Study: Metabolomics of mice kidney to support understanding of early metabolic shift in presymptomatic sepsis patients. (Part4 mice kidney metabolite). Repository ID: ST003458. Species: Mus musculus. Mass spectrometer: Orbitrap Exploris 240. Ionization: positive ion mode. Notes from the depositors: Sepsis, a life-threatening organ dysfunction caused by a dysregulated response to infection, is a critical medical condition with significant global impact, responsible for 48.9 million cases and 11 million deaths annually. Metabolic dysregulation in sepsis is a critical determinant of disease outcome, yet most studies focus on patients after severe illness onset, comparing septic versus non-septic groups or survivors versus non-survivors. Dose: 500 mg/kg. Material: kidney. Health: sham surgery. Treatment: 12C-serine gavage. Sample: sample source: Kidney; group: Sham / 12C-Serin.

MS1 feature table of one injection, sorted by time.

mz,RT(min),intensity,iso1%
485.812,8.31,1.6e6,-
711.441,8.31,2.1e5,-
667.414,8.32,8.8e5,78
325.201,8.32,5.7e5,-
689.428,8.32,4.2e5,80
337.272,8.32,3.9e5,-
167.143,8.32,3.7e5,-
567.364,8.32,2.9e5,-
245.100,8.32,2.2e5,-
623.388,8.33,2.1e6,75
645.401,8.33,1.5e6,62
185.154,8.33,4.3e5,-
267.157,8.33,2.2e5,-
279.195,8.33,2.1e5,-
249.183,8.34,8.8e5,-
209.190,8.34,8.0e5,-
191.179,8.34,7.7e5,-
135.117,8.34,3.9e5,-
153.127,8.34,2.7e5,-
310.201,8.35,7.7e5,-
315.157,8.35,3.3e5,-
239.149,8.35,2.8e5,-
265.179,8.35,2.0e5,-
294.206,8.36,1.0e6,-
876.532,8.36,8.7e5,60
920.559,8.36,6.5e5,57
297.204,8.36,6.0e5,-
221.117,8.36,4.6e5,-
272.258,8.36,4.1e5,-
277.180,8.36,3.3e5,-
964.584,8.36,3.2e5,-
307.248,8.36,2.4e5,-
237.185,8.36,2.4e5,-
788.480,8.37,1.8e6,44
231.159,8.37,1.5e6,-
425.270,8.37,1.4e6,52
832.506,8.37,1.4e6,41
403.257,8.37,7.5e5,47
175.096,8.37,7.1e5,-
101.023,8.37,5.2e5,-
211.169,8.37,4.8e5,-
119.034,8.37,4.0e5,-
392.243,8.37,2.5e5,-
700.427,8.38,2.1e6,41
612.375,8.38,1.6e6,36
568.348,8.38,1.3e6,31
436.270,8.38,4.4e5,-
269.173,8.38,3.9e5,-
698.264,8.38,2.4e5,-
524.322,8.39,8.6e5,30
480.296,8.39,6.0e5,-
309.206,8.40,1.6e6,21
189.073,8.40,1.3e6,-
367.257,8.42,4.3e5,-
330.227,8.43,3.0e5,-
86.060,8.43,2.5e5,-
239.164,8.44,1.7e6,15
205.159,8.44,9.5e5,-
183.102,8.44,4.4e5,-
135.080,8.44,4.1e5,-
256.191,8.44,3.6e5,-
165.091,8.44,2.3e5,-
310.201,8.45,6.7e5,-
368.301,8.45,4.0e5,-
265.180,8.45,2.5e5,-
353.266,8.46,3.1e5,-
198.185,8.46,2.4e5,-
301.248,8.47,6.0e5,-
289.194,8.47,2.3e5,-
307.248,8.47,2.2e5,-
291.196,8.48,1.0e6,23
331.188,8.48,9.0e5,21
165.055,8.48,4.2e5,-
253.143,8.48,3.1e5,-
197.081,8.48,2.3e5,-
365.278,8.49,8.4e5,26
240.232,8.49,4.3e5,-
485.811,8.50,1.2e6,-
186.185,8.50,3.3e5,-
203.107,8.51,1.7e6,16
221.117,8.51,1.3e6,14
280.248,8.51,8.3e5,-
263.222,8.51,5.1e5,-
294.206,8.51,3.6e5,-
354.285,8.53,2.0e6,18
238.144,8.53,6.5e5,-
315.135,8.53,3.5e5,-
320.243,8.53,3.4e5,-
230.211,8.55,3.1e5,-
235.169,8.61,1.1e6,17
256.300,8.61,7.7e5,16
241.216,8.61,2.1e5,-
167.091,8.61,2.0e5,-
87.084,8.65,2.3e5,-
247.167,8.65,2.1e5,-
129.055,8.66,5.9e5,-
267.157,8.67,8.5e5,-
189.112,8.67,6.4e5,-
101.060,8.67,2.8e5,-
316.321,8.67,2.3e5,-
332.280,8.69,4.6e5,-
297.243,8.69,4.5e5,-
279.232,8.69,4.4e5,-
337.235,8.69,4.3e5,-
315.253,8.69,3.6e5,-
382.295,8.70,4.6e5,-
315.264,8.71,8.0e5,21
682.291,8.71,5.7e5,-
186.185,8.73,2.7e5,-
219.174,8.75,5.2e5,-
212.201,8.75,5.0e5,-
163.075,8.75,3.2e5,-
279.204,8.75,3.0e5,-
98.984,8.77,3.3e5,-
177.127,8.77,2.7e5,-
211.109,8.77,2.5e5,-
170.118,8.79,2.9e5,-
308.936,8.79,2.4e5,-
269.211,8.79,2.4e5,-
288.225,8.79,2.1e5,-
467.239,8.80,1.9e6,30
503.290,8.80,5.7e5,-
635.152,8.80,2.5e5,-
130.963,8.80,2.1e5,-
879.553,8.81,2.0e6,52
863.587,8.81,1.8e6,65
540.269,8.81,1.8e6,37
376.293,8.81,1.7e6,-
444.362,8.81,1.5e6,19
93.628,8.81,1.2e6,-
93.853,8.81,1.1e6,-
213.149,8.81,9.4e5,-
94.180,8.81,8.9e5,-
412.336,8.81,8.0e5,-
824.626,8.81,6.9e5,-
657.428,8.81,6.2e5,115
646.437,8.81,6.2e5,-
457.358,8.81,5.6e5,-
868.656,8.81,5.5e5,79
513.244,8.81,5.3e5,-
107.588,8.81,5.1e5,-
427.328,8.81,5.1e5,-
394.303,8.81,5.0e5,-
497.272,8.81,5.0e5,-
94.292,8.81,4.8e5,-
613.170,8.81,4.7e5,-
839.640,8.81,4.1e5,-
840.644,8.81,4.0e5,-
499.264,8.81,3.6e5,-
673.396,8.81,2.8e5,-
187.126,8.81,2.2e5,-
146.081,8.81,2.0e5,-
315.301,8.82,1.5e6,-
451.276,8.82,1.1e6,31
203.086,8.82,1.0e6,-
413.320,8.82,7.6e5,34
316.321,8.82,7.5e5,-
581.233,8.82,6.4e5,43
267.172,8.82,6.1e5,-
474.354,8.82,3.7e5,-
878.546,8.82,3.5e5,-
516.268,8.82,2.5e5,-
419.316,8.82,2.1e5,-
783.553,8.83,1.9e6,42
778.598,8.83,8.2e5,-
257.211,8.84,1.3e6,-
366.285,8.84,8.3e5,-
349.259,8.84,7.3e5,-
248.258,8.84,4.6e5,-
167.091,8.84,2.3e5,-
359.316,8.84,2.2e5,-
336.931,8.84,2.0e5,-
335.126,8.85,1.4e6,19
387.214,8.85,6.4e5,-
310.201,8.85,3.2e5,-
251.200,8.85,2.9e5,-
239.070,8.85,2.9e5,-
310.311,8.86,1.1e6,25
265.216,8.86,4.9e5,-
351.099,8.86,2.6e5,-
87.077,8.86,2.1e5,-
163.039,8.88,1.6e6,-
266.209,8.88,1.3e6,-
195.102,8.88,5.2e5,-
223.097,8.88,3.2e5,-
177.091,8.88,2.1e5,-
269.248,8.89,5.2e5,-
381.298,8.89,3.7e5,-
332.293,8.89,3.1e5,-
309.119,8.90,2.2e5,-
245.100,8.90,1.9e5,-
251.128,8.91,2.5e5,-
361.222,8.92,1.7e6,21
383.204,8.92,9.2e5,20
129.055,8.92,6.2e5,-
281.173,8.92,4.0e5,-
203.128,8.92,3.7e5,-
378.249,8.92,2.5e5,-
111.044,8.92,1.9e5,-
223.064,8.93,1.4e6,-
167.055,8.93,7.8e5,-
371.101,8.93,7.7e5,31
298.082,8.93,6.7e5,-
299.079,8.93,4.5e5,-
299.062,8.93,4.3e5,-
149.045,8.93,3.8e5,-
411.094,8.93,3.7e5,-
181.071,8.93,2.4e5,-
143.070,8.93,2.3e5,-
222.183,8.94,1.2e6,-
163.060,8.94,2.5e5,-
87.084,8.94,2.0e5,-
353.266,8.95,2.8e5,-
698.264,8.95,2.4e5,-
74.060,8.95,1.9e5,-
447.347,8.96,1.9e5,-
233.211,8.97,5.6e5,-
181.049,8.97,4.5e5,-
317.115,8.97,4.5e5,-
359.291,8.97,3.1e5,-
207.174,8.98,2.2e5,-
185.117,9.00,2.1e6,10
129.055,9.00,4.0e5,-
332.331,9.00,2.7e5,-
217.143,9.00,2.4e5,-
553.408,9.00,2.2e5,-
277.237,9.01,3.1e5,-
399.235,9.02,6.7e5,21
359.243,9.02,2.9e5,-
194.115,9.03,2.0e5,-
271.227,9.04,1.2e6,21
285.243,9.04,8.0e5,-
275.258,9.04,5.4e5,-
292.285,9.04,5.4e5,-
355.215,9.04,3.3e5,-
293.209,9.04,2.2e5,-
275.222,9.05,6.9e5,-
391.284,9.06,3.5e5,-
183.174,9.06,2.6e5,-
380.301,9.07,2.0e6,-
392.281,9.07,6.1e5,-
450.825,9.07,2.2e5,-
719.492,9.08,7.5e5,63
397.237,9.08,5.8e5,-
357.245,9.08,4.0e5,-
792.591,9.08,3.9e5,-
749.035,9.08,3.6e5,-
375.255,9.08,2.9e5,-
415.248,9.08,2.8e5,-
406.297,9.08,2.5e5,-
709.085,9.09,7.2e5,-
304.248,9.09,2.2e5,-
321.167,9.11,6.6e5,-
886.791,9.11,3.2e5,-
835.155,9.11,2.8e5,-
297.083,9.12,5.1e5,-
711.732,9.12,4.7e5,-
200.201,9.13,1.1e6,-
747.406,9.13,3.9e5,-
748.399,9.13,3.7e5,-
946.575,9.13,3.3e5,-
421.323,9.14,7.4e5,-
363.320,9.14,6.5e5,-
712.031,9.14,5.2e5,53
163.112,9.14,3.9e5,-
787.149,9.14,3.2e5,-
749.718,9.14,3.2e5,-
835.332,9.15,3.9e5,-
708.287,9.15,2.4e5,-
788.261,9.16,1.8e6,-
834.452,9.16,1.7e6,-
423.242,9.16,6.8e5,-
837.566,9.16,6.0e5,-
790.198,9.16,5.6e5,-
467.205,9.16,3.9e5,-
747.036,9.16,3.3e5,-
443.205,9.17,1.9e6,22
336.311,9.17,1.9e6,19
421.223,9.17,1.2e6,-
749.454,9.17,1.2e6,24
416.268,9.17,8.5e5,-
247.227,9.17,8.2e5,-
459.179,9.17,7.9e5,-
319.284,9.17,7.1e5,-
712.082,9.17,5.5e5,-
787.088,9.17,4.5e5,-
837.269,9.17,4.4e5,-
116.986,9.17,2.2e5,-
746.352,9.18,1.7e6,-
747.561,9.18,7.0e5,-
708.435,9.18,5.0e5,-
708.384,9.18,4.9e5,-
711.932,9.18,4.8e5,-
748.349,9.18,4.6e5,-
792.589,9.18,3.8e5,-
836.801,9.18,3.7e5,-
789.148,9.19,9.8e5,-
749.295,9.19,7.9e5,-
711.881,9.19,6.8e5,-
675.366,9.19,6.0e5,-
791.313,9.19,5.9e5,-
308.280,9.19,5.7e5,-
749.506,9.19,5.7e5,-
748.772,9.19,4.6e5,-
837.331,9.19,4.1e5,-
790.484,9.19,3.6e5,-
744.827,9.19,2.9e5,-
660.309,9.19,2.7e5,-
698.264,9.19,2.5e5,-
675.558,9.20,1.5e6,-
291.253,9.20,1.2e6,-
945.376,9.20,1.1e6,-
675.606,9.20,9.2e5,-
791.089,9.20,7.9e5,-
427.267,9.20,5.9e5,-
335.279,9.20,5.7e5,-
791.145,9.20,5.6e5,-
750.398,9.20,4.6e5,-
745.458,9.20,3.9e5,-
440.358,9.20,3.6e5,-
87.077,9.20,3.1e5,-
889.662,9.20,3.0e5,-
834.510,9.21,1.4e6,66
886.229,9.21,1.4e6,-
709.486,9.21,1.3e6,-
746.879,9.21,1.1e6,-
710.385,9.21,9.3e5,-
711.981,9.21,8.6e5,-
710.535,9.21,8.1e5,-
709.036,9.21,8.0e5,-
837.506,9.21,6.2e5,-
675.748,9.21,5.6e5,-
748.559,9.21,5.5e5,-
834.687,9.21,5.4e5,-
834.746,9.21,5.4e5,-
742.666,9.21,5.4e5,-
352.306,9.21,5.4e5,-
790.536,9.21,5.1e5,120
751.714,9.21,4.8e5,-
945.707,9.21,4.7e5,-
749.663,9.21,4.5e5,-
946.840,9.21,4.3e5,-
745.562,9.21,4.2e5,-
396.332,9.21,4.2e5,-
750.610,9.21,4.1e5,-
887.915,9.21,3.4e5,-
484.385,9.21,2.4e5,-
788.205,9.23,2.0e6,48
273.185,9.23,1.3e6,-
747.878,9.23,8.6e5,-
790.923,9.23,8.5e5,-
945.642,9.23,8.4e5,58
835.745,9.23,8.0e5,40
748.824,9.23,5.9e5,-
792.256,9.23,4.8e5,-
749.770,9.23,4.7e5,-
678.029,9.23,4.5e5,-
675.794,9.23,4.2e5,-
946.975,9.23,4.1e5,-
255.232,9.23,3.8e5,-
948.901,9.23,3.3e5,-
712.431,9.23,3.1e5,-
886.291,9.24,1.5e6,-
886.166,9.24,1.4e6,55
789.260,9.24,1.3e6,-
789.092,9.24,1.2e6,-
835.392,9.24,1.1e6,-
945.443,9.24,1.1e6,-
945.577,9.24,9.8e5,-
835.450,9.24,9.6e5,-
791.036,9.24,9.6e5,-
786.925,9.24,8.8e5,-
788.372,9.24,6.9e5,-
887.727,9.24,6.1e5,-
746.930,9.24,5.9e5,-
749.139,9.24,5.6e5,-
713.080,9.24,5.5e5,-
708.583,9.24,5.4e5,-
713.231,9.24,5.4e5,-
711.181,9.24,4.9e5,-
887.853,9.24,4.9e5,-
749.087,9.24,4.0e5,-
790.145,9.24,3.4e5,-
749.720,9.24,3.3e5,-
836.861,9.24,3.0e5,-
787.760,9.25,2.1e6,181
709.135,9.25,1.7e6,48
886.417,9.25,1.6e6,39
746.827,9.25,1.5e6,-
709.085,9.25,1.5e6,70
886.102,9.25,1.4e6,60
886.541,9.25,1.3e6,43
945.243,9.25,1.2e6,-
675.463,9.25,1.2e6,-
710.484,9.25,1.1e6,48
834.568,9.25,1.0e6,79
675.510,9.25,1.0e6,-
789.315,9.25,9.7e5,-
887.605,9.25,9.1e5,-
709.536,9.25,9.1e5,-
